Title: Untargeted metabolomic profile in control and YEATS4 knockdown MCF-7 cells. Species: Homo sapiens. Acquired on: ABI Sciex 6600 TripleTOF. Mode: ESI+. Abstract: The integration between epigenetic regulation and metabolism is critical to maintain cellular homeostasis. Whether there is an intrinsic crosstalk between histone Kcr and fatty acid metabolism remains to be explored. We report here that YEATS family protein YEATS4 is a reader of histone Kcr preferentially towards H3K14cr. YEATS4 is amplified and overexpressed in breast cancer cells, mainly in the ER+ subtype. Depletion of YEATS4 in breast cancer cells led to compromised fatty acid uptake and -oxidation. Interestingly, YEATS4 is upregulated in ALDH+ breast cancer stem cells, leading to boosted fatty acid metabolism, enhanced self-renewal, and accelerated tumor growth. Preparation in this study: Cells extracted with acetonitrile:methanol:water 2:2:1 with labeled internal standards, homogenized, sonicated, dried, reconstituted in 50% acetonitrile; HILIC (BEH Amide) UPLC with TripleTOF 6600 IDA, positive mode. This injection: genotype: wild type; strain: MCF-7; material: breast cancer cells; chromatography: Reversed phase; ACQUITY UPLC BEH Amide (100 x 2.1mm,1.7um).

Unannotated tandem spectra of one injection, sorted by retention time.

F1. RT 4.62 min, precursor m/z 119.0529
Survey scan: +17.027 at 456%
[91.058,588] [73.089,73] [65.041,999] [62.022,36] [59.072,73]
[57.057,36] [56.059,91] [55.053,36] [51.026,36] [44.982,36]

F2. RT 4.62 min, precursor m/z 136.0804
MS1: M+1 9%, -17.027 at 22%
[119.039,57] [107.051,175] [94.045,33] [91.057,999] [77.041,29]
[65.041,171]

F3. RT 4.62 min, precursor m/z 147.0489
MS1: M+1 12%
[119.055,333] [107.054,49] [103.057,49] [91.056,999] [84.083,410]
[77.041,39] [67.056,29] [65.039,375] [64.931,29] [56.050,29]

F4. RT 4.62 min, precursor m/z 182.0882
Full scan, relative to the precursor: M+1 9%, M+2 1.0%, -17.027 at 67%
[147.049,23] [136.080,313] [123.048,380] [119.053,499] [118.068,21]
[107.052,35] [95.052,338] [91.057,999] [77.041,58]

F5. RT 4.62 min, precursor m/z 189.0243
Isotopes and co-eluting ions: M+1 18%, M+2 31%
[147.049,35] [136.078,395] [123.047,497] [119.053,925] [118.069,56]
[107.054,39] [103.055,35] [95.051,379] [91.057,999] [77.041,94]

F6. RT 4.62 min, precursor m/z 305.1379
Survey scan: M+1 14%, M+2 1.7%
[270.097,606] [243.133,281] [232.116,332] [226.106,349] [214.106,301]
[199.094,234] [150.060,999] [124.079,285] [112.090,542] [110.075,542]

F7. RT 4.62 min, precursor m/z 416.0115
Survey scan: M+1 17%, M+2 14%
[290.991,664] [270.099,999] [244.118,422] [243.137,376] [232.118,298]
[226.102,313] [214.102,282] [199.094,315] [150.062,655] [112.089,346]

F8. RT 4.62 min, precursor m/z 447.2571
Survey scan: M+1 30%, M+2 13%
[447.254,999] [314.924,122] [288.997,122] [257.166,234] [175.126,203]
[136.077,81] [128.072,81] [104.055,81] [85.104,81] [72.082,203]

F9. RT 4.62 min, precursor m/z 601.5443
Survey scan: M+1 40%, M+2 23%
[447.269,324] [415.012,216] [414.013,999] [257.173,216] [223.239,108]
[163.978,108] [145.855,108] [112.954,108] [102.900,108] [72.083,108]

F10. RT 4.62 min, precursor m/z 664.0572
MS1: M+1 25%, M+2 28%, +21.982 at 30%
[604.188,36] [539.043,73] [524.080,36] [428.065,73] [414.511,36]
[414.010,999] [348.089,36] [289.002,55] [163.987,36] [136.065,36]

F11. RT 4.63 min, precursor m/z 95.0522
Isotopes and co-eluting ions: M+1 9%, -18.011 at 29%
[95.049,89] [77.041,999] [67.058,89] [66.053,45] [65.039,134]
[55.019,89] [53.041,45] [51.024,666] [50.013,134] [41.041,89]

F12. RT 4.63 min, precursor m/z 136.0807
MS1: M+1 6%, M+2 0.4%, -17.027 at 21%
[119.052,32] [107.052,233] [91.056,999] [77.040,50] [65.039,204]

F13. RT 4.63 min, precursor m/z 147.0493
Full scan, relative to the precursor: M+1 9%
[119.053,334] [107.055,36] [103.057,29] [91.057,999] [84.082,260]
[77.040,36] [67.056,29] [65.039,464] [56.051,29]

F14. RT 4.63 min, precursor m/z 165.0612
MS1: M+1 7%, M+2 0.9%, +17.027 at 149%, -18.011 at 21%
[123.048,262] [119.052,414] [111.005,169] [103.055,69] [95.052,999]
[91.057,633] [83.000,282] [77.041,659] [65.041,80] [53.041,69]

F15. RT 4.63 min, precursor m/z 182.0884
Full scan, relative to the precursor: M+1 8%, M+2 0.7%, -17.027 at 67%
[147.049,24] [136.080,303] [123.048,376] [119.053,493] [118.068,24]
[107.052,37] [95.052,326] [91.057,999] [77.041,62]

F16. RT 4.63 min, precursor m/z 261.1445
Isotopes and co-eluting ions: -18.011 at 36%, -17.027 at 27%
[206.022,27] [147.049,26] [136.082,317] [123.050,305] [119.053,376]
[107.054,42] [95.052,276] [91.057,999] [77.042,29]

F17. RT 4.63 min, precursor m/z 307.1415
[272.105,114] [182.085,198] [165.061,828] [147.047,162] [136.078,999]
[123.048,303] [119.052,120] [113.094,45] [110.076,51] [91.056,72]

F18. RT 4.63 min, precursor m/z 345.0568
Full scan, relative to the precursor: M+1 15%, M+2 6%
[345.054,36] [300.031,100] [181.984,58] [165.059,64] [163.976,999]
[147.047,20] [136.078,66] [56.968,20]

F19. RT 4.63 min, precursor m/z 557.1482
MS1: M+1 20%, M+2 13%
[557.155,103] [499.082,69] [440.076,69] [428.059,69] [307.110,172]
[300.026,103] [251.048,249] [182.086,999] [163.969,325] [126.028,103]

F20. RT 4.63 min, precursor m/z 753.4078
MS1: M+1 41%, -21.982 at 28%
[753.414,999] [751.094,11] [735.397,11] [572.102,11] [557.344,11]
[470.127,11] [461.537,11] [448.208,11] [182.092,11] [155.136,11]

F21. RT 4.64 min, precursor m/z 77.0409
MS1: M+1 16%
[66.715,500] [60.980,500] [59.404,428] [59.221,428] [58.633,428]
[56.890,428] [51.026,999] [50.014,500] [49.067,428] [41.005,428]

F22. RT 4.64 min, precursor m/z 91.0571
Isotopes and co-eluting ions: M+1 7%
[91.057,461] [65.039,999] [63.022,66] [62.016,37] [51.025,37]
[50.014,25] [41.042,49]

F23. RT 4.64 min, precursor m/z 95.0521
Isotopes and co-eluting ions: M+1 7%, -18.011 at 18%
[95.055,61] [77.038,999] [67.055,61] [65.040,91] [55.019,61]
[53.039,91] [51.023,681] [50.016,179] [49.008,30] [41.039,61]

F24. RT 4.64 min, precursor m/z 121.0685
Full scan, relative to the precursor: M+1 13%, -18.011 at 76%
[103.057,260] [91.054,173] [78.986,173] [78.043,173] [77.040,999]
[65.040,173] [60.075,173] [56.059,173] [53.043,260] [51.025,346]

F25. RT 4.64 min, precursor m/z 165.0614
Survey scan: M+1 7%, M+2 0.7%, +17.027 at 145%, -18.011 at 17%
[123.048,355] [119.053,403] [111.007,170] [103.055,50] [95.051,999]
[91.057,448] [83.000,293] [77.041,544] [65.040,100] [53.037,57]

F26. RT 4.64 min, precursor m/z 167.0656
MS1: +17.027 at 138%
[121.086,999] [120.084,121] [104.062,680] [103.055,168] [95.052,249]
[92.057,105] [91.057,238] [84.998,253] [83.003,105] [77.041,270]

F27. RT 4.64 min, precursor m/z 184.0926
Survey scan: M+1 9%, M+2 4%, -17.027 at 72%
[138.086,435] [136.078,250] [125.050,327] [121.059,384] [119.051,326]
[97.057,453] [93.062,416] [92.060,476] [91.056,999] [83.000,295]

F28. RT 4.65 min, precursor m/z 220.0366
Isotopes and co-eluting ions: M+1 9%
[206.016,799] [147.018,599] [111.008,999] [91.056,599] [86.034,400]
[85.034,400] [84.047,400] [82.999,599] [81.998,599] [56.967,400]

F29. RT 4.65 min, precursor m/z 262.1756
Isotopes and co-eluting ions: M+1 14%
[262.178,29] [144.105,31] [103.041,86] [101.066,46] [85.030,999]
[83.053,22] [60.083,39] [45.034,22]

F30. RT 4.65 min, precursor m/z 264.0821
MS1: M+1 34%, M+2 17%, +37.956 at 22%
[203.059,185] [131.071,124] [111.008,124] [102.970,247] [101.066,124]
[87.032,124] [86.032,124] [85.031,999] [83.000,378] [55.055,124]

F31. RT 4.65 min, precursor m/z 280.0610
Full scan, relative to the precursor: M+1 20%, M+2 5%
[220.040,710] [206.018,724] [202.025,400] [192.044,218] [174.027,251]
[150.029,369] [149.031,322] [147.989,999] [98.977,916] [56.966,528]

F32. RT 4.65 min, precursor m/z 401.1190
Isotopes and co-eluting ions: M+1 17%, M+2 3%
[401.124,120] [238.050,74] [220.036,999] [202.029,92] [176.042,74]
[169.101,445] [147.989,212] [141.108,128] [86.101,92] [70.068,239]

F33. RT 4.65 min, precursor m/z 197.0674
[142.962,284] [126.030,284] [84.965,284] [83.979,284] [82.983,142]
[72.939,284] [71.957,142] [65.993,142] [64.049,142] [56.965,999]

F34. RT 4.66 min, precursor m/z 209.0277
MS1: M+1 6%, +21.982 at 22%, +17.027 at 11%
[194.153,500] [140.012,500] [134.968,250] [121.997,999] [94.068,500]
[91.057,500] [67.987,250] [62.972,250] [56.966,999] [43.005,250]

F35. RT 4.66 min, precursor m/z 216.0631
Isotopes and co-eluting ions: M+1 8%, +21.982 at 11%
[156.041,46] [126.027,62] [108.017,31] [98.980,999] [93.997,31]
[71.948,31] [56.964,185] [54.990,31]

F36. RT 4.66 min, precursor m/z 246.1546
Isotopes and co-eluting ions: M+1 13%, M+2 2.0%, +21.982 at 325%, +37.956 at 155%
[163.976,454] [143.122,263] [132.104,448] [115.054,62] [98.982,83]
[87.056,387] [86.099,999] [85.033,62] [56.966,41] [44.051,41]

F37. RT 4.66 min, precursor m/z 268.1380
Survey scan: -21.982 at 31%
[268.141,374] [163.969,85] [155.045,999] [139.998,85] [136.065,410]
[132.104,85] [124.011,127] [112.014,85] [86.099,85] [59.049,85]

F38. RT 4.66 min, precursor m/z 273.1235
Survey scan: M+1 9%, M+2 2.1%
[174.051,158] [156.041,999] [139.006,158] [138.028,106] [126.028,106]
[98.980,106] [72.962,158] [72.083,158] [67.981,106] [56.966,211]

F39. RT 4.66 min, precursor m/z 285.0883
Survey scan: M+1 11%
[257.098,54] [239.078,223] [221.063,54] [168.003,927] [156.035,340]
[150.950,67] [140.005,999] [126.028,67] [121.992,580] [56.966,184]

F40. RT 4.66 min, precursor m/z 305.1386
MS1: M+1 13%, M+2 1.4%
[270.101,733] [243.131,329] [232.118,335] [226.106,365] [214.106,380]
[199.094,322] [150.062,999] [124.078,345] [112.090,751] [110.074,693]

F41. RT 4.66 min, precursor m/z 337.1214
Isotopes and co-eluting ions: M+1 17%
[270.099,700] [244.114,436] [243.131,668] [232.118,478] [226.104,575]
[220.038,999] [150.062,824] [124.078,312] [112.090,351] [110.074,477]

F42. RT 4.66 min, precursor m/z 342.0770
[224.994,278] [220.036,101] [206.979,135] [192.968,101] [150.951,999]
[136.934,101] [118.924,101] [98.980,67] [72.084,67] [56.966,67]

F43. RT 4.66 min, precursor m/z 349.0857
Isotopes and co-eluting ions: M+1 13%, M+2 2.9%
[349.081,77] [238.054,74] [220.038,999] [202.031,102] [192.040,73]
[176.046,96] [168.003,132] [147.988,347] [140.008,79] [121.992,67]

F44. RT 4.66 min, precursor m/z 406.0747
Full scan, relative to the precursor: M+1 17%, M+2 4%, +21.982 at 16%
[406.076,142] [374.047,142] [332.032,313] [287.008,299] [224.990,999]
[220.038,225] [206.979,382] [192.963,223] [150.953,872] [147.986,85]

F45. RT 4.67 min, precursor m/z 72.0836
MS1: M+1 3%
[57.059,563] [56.051,537] [55.056,102] [53.040,28] [44.050,28]
[42.036,999]

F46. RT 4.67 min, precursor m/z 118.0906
[72.083,664] [59.050,20] [57.059,190] [56.051,49] [55.056,999]
[42.035,24]

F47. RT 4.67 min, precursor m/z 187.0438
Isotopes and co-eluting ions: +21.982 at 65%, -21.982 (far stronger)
[113.003,999] [94.993,392] [72.083,730] [57.058,244] [56.050,72]
[55.056,999]

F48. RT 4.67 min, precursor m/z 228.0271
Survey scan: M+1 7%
[156.081,101] [140.006,163] [121.995,435] [113.003,120] [110.076,999]
[98.979,485] [95.064,40] [93.046,50] [83.064,69] [56.968,40]

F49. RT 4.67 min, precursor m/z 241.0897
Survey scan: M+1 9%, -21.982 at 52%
[196.063,21] [152.036,42] [151.058,21] [123.058,117] [98.977,999]
[83.001,26] [72.083,21]

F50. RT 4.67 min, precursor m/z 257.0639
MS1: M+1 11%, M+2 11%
[156.042,81] [132.106,30] [126.028,100] [123.059,30] [98.977,999]
[86.097,50] [72.963,30] [72.081,50] [71.952,30] [56.965,50]

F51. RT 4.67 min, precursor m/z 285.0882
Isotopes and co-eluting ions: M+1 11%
[239.076,301] [168.001,808] [156.037,528] [140.006,999] [126.028,96]
[121.995,631] [98.979,70] [72.960,70] [67.980,56] [56.967,105]

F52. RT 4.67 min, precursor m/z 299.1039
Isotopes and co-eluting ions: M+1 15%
[191.071,523] [168.002,891] [165.068,132] [156.034,198] [140.006,999]
[136.085,132] [123.045,198] [121.994,606] [98.979,132] [56.965,132]

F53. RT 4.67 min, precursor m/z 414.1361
[303.096,80] [297.058,45] [285.092,999] [263.070,27] [257.085,51]
[239.080,122] [224.994,27] [167.999,359] [156.035,27] [140.011,36]

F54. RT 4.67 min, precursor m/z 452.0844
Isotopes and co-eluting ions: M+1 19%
[452.081,999] [353.009,30] [341.053,44] [334.999,136] [323.041,162]
[308.017,30] [303.106,30] [285.083,130] [282.075,30] [168.002,30]

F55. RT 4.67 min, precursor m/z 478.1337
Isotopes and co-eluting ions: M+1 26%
[452.087,78] [437.096,126] [349.088,999] [318.967,44] [285.102,29]
[238.049,44] [220.034,267] [182.084,29] [168.006,29] [147.987,29]

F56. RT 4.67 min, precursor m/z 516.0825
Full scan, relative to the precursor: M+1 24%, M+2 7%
[516.083,999] [452.054,48] [405.048,48] [387.138,72] [387.035,216]
[349.080,120] [334.996,72] [220.040,48] [213.062,48] [110.848,24]

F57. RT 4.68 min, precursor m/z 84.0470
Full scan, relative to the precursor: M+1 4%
[84.047,539] [68.055,135] [56.052,710] [50.977,116] [46.007,116]
[44.965,116] [44.001,135] [43.059,135] [42.035,999] [41.042,405]

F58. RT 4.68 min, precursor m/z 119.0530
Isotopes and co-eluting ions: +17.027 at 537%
[91.058,34] [73.085,558] [72.083,211] [65.039,76] [60.053,35]
[58.061,225] [57.056,116] [56.060,999] [55.056,350] [42.033,36]

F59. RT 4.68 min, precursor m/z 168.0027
[122.096,348] [121.087,348] [120.083,348] [103.058,348] [84.044,999]
[78.875,174] [67.006,174] [56.970,174] [56.050,348] [42.000,174]

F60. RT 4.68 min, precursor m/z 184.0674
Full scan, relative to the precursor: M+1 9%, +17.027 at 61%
[138.086,299] [121.058,390] [119.050,215] [111.007,494] [101.009,300]
[93.063,227] [91.054,735] [82.997,999] [82.067,260] [71.072,168]

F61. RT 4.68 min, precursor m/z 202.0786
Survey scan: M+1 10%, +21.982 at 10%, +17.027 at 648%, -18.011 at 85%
[156.042,999] [119.077,679] [118.066,633] [111.008,193] [100.974,129]
[98.977,193] [91.060,322] [84.045,527] [82.999,129] [75.948,129]

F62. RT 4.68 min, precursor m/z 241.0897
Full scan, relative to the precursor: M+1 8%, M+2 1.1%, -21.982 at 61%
[130.056,41] [123.058,25] [98.979,999] [84.047,100] [54.988,21]

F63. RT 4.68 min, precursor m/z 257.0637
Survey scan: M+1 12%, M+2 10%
[216.060,35] [174.051,35] [156.037,123] [139.012,26] [126.022,26]
[98.977,999] [86.096,81] [72.961,68] [71.955,35] [56.966,35]

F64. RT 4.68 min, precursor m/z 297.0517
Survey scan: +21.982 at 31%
[168.002,999] [156.041,247] [140.010,370] [121.998,247] [98.980,370]
[83.975,123] [76.952,123] [72.958,123] [72.081,123] [44.953,123]

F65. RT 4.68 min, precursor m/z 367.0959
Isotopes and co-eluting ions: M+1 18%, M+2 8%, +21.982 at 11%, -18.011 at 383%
[337.078,168] [307.065,155] [292.054,104] [265.978,104] [238.043,104]
[220.034,566] [156.000,999] [147.987,131] [124.010,104] [112.010,267]

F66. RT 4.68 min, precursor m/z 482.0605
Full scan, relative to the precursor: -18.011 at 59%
[452.048,373] [353.012,999] [322.996,466] [321.109,186] [292.056,186]
[273.047,186] [220.040,186] [209.065,186] [156.000,186] [112.014,186]

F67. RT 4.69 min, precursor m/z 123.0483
[95.056,149] [80.054,584] [78.041,112] [77.040,648] [67.054,37]
[55.021,37] [53.039,112] [51.030,112] [42.036,999] [41.029,112]

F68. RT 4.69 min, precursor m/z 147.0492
[119.051,656] [91.058,848] [84.083,999] [77.041,122] [69.990,61]
[67.056,122] [65.039,738] [64.927,244] [56.051,183] [41.039,122]

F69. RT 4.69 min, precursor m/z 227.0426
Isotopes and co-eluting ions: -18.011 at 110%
[142.021,106] [137.987,64] [126.027,85] [124.011,999] [112.009,85]
[103.009,64] [97.993,42] [96.998,106] [84.046,42] [82.983,106]

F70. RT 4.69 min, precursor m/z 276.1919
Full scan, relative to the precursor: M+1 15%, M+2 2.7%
[216.062,51] [156.041,144] [144.109,51] [115.078,247] [98.979,343]
[97.067,325] [86.097,76] [85.030,999] [69.070,188] [60.082,93]

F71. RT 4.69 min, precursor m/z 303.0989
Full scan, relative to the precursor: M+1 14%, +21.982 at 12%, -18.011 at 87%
[241.099,120] [199.076,90] [156.004,999] [142.022,90] [124.009,786]
[112.010,251] [110.074,90] [98.979,90] [85.029,90] [56.966,90]

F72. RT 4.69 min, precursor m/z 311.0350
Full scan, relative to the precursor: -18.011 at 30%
[190.076,561] [172.065,999] [171.071,297] [168.003,222] [163.972,946]
[140.006,148] [124.009,148] [123.080,148] [122.071,595] [81.045,222]

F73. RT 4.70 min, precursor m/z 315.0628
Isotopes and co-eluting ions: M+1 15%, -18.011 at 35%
[274.126,999] [174.053,666] [172.060,999] [168.006,666] [157.039,999]
[156.041,999] [140.001,666] [124.014,666] [122.077,666] [98.977,999]

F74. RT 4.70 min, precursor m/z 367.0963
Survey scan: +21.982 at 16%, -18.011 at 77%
[337.081,207] [292.054,85] [238.047,114] [220.038,749] [192.038,85]
[174.018,57] [156.004,999] [147.988,114] [124.012,85] [112.009,164]

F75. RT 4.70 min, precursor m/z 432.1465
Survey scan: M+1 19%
[315.014,400] [284.101,400] [273.082,999] [263.066,400] [241.099,400]
[238.047,599] [232.130,400] [220.038,599] [156.002,799] [89.063,400]

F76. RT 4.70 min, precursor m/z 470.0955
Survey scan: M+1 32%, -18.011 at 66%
[383.208,500] [353.009,999] [341.063,500] [322.998,500] [311.038,749]
[289.136,500] [166.075,250] [153.976,250] [113.986,250] [44.916,250]

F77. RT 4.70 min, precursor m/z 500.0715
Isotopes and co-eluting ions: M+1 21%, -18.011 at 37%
[500.071,799] [470.054,400] [401.287,400] [371.025,799] [353.022,400]
[341.009,999] [267.015,400] [119.933,200] [74.057,200] [46.904,200]

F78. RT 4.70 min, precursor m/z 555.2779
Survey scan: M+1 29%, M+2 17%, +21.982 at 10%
[555.282,999] [529.693,63] [511.229,95] [500.954,63] [456.203,63]
[435.092,63] [406.053,63] [374.112,63] [371.030,63] [255.153,63]

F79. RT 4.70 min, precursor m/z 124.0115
[111.008,244] [83.001,275] [81.050,38] [80.047,38] [78.043,38]
[69.036,38] [68.058,38] [65.949,38] [57.002,76] [42.035,999]

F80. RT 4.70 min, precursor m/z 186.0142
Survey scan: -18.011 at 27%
[125.118,310] [113.003,464] [103.011,464] [93.063,155] [84.998,999]
[84.084,155] [58.977,155] [44.049,310] [43.017,155] [40.997,155]

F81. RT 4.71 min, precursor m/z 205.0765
[159.094,237] [146.067,796] [144.087,394] [143.076,237] [132.087,237]
[118.069,999] [86.035,315] [85.029,315] [56.966,237] [51.975,158]

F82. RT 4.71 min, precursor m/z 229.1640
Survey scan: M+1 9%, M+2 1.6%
[229.164,719] [142.089,954] [124.079,114] [114.057,116] [111.076,58]
[96.081,50] [70.067,999] [60.083,230] [59.075,45] [58.067,153]

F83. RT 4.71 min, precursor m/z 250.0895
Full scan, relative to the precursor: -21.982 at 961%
[229.164,810] [142.089,999] [140.008,142] [124.076,142] [114.061,142]
[110.077,213] [98.064,213] [70.067,734] [68.053,142] [60.083,142]

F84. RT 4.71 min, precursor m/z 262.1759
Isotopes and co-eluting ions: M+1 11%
[144.103,29] [103.039,101] [101.060,47] [85.030,999] [83.051,28]
[60.083,49]

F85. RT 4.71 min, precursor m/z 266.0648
[101.060,229] [85.033,999] [84.084,229] [77.971,114] [73.035,114]
[69.036,114] [61.013,229] [59.048,114] [56.042,114] [46.928,114]

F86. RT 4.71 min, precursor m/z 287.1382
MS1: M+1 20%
[170.051,350] [163.974,466] [156.035,350] [126.025,233] [124.011,949]
[112.010,233] [110.074,999] [96.996,233] [96.107,233] [56.969,233]

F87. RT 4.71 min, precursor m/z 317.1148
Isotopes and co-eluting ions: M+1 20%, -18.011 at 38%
[257.137,599] [256.970,599] [216.060,599] [200.080,599] [170.053,400]
[156.037,799] [147.086,599] [146.967,400] [124.014,400] [98.976,999]

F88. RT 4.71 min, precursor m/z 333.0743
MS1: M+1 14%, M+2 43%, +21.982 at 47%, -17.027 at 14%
[273.133,427] [216.064,711] [188.028,284] [174.049,284] [156.041,999]
[139.011,284] [108.045,142] [98.979,427] [85.980,142] [72.081,142]

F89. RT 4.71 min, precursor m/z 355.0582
[314.032,367] [295.040,147] [273.133,147] [270.975,147] [219.990,147]
[214.962,999] [177.983,147] [109.095,73] [98.976,73] [70.067,73]

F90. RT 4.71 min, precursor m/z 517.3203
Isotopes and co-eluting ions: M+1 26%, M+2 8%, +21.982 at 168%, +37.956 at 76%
[457.073,749] [382.234,749] [372.247,749] [329.198,999] [290.179,749]
[272.170,500] [269.136,749] [228.144,999] [173.096,999] [86.097,500]

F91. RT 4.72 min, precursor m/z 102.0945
[72.077,40] [61.031,80] [59.076,160] [58.067,999] [46.998,80]
[44.049,40] [43.018,80] [42.912,40] [42.037,160] [41.041,120]

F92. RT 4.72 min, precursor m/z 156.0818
[110.076,999] [95.027,73] [93.047,236] [91.057,73] [83.064,443]
[82.054,220] [81.049,73] [70.958,73] [56.967,237] [56.052,109]

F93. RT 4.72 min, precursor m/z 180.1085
[180.108,600] [165.086,138] [108.084,999] [107.078,69] [93.059,186]
[73.029,173] [69.033,69] [56.965,228] [55.021,69] [45.033,69]

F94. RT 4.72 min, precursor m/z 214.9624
[180.110,557] [154.937,928] [142.959,371] [108.090,557] [98.979,999]
[72.081,371] [70.065,557] [56.964,371] [55.052,186] [45.034,186]

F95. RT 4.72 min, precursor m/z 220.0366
[131.058,666] [130.059,666] [102.971,666] [98.975,999] [90.061,666]
[85.030,666] [84.047,666] [72.083,666] [56.965,999] [43.022,666]

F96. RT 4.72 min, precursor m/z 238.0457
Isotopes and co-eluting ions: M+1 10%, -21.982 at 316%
[156.041,999] [128.040,262] [126.027,436] [98.977,175] [94.001,349]
[81.999,175] [72.960,652] [67.980,175] [59.051,175] [56.968,918]

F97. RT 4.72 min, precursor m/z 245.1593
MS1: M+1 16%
[245.158,999] [142.038,112] [140.075,295] [116.072,210] [114.061,112]
[102.967,205] [100.079,347] [70.069,858] [60.082,112] [58.065,207]

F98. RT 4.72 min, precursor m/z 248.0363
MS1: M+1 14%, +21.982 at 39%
[245.155,999] [188.015,666] [98.979,999] [83.000,666] [81.997,666]
[67.993,333] [60.006,333] [58.055,333] [56.966,666] [56.054,333]

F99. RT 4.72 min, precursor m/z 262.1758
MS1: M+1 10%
[203.095,25] [159.069,32] [144.107,25] [103.041,155] [101.060,108]
[85.029,999] [73.068,25] [60.080,76] [57.035,71] [55.053,25]

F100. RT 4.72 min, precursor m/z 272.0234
[173.097,268] [172.946,268] [154.933,536] [154.034,268] [98.980,536]
[85.031,999] [83.088,268] [75.027,268] [70.069,536] [56.965,268]
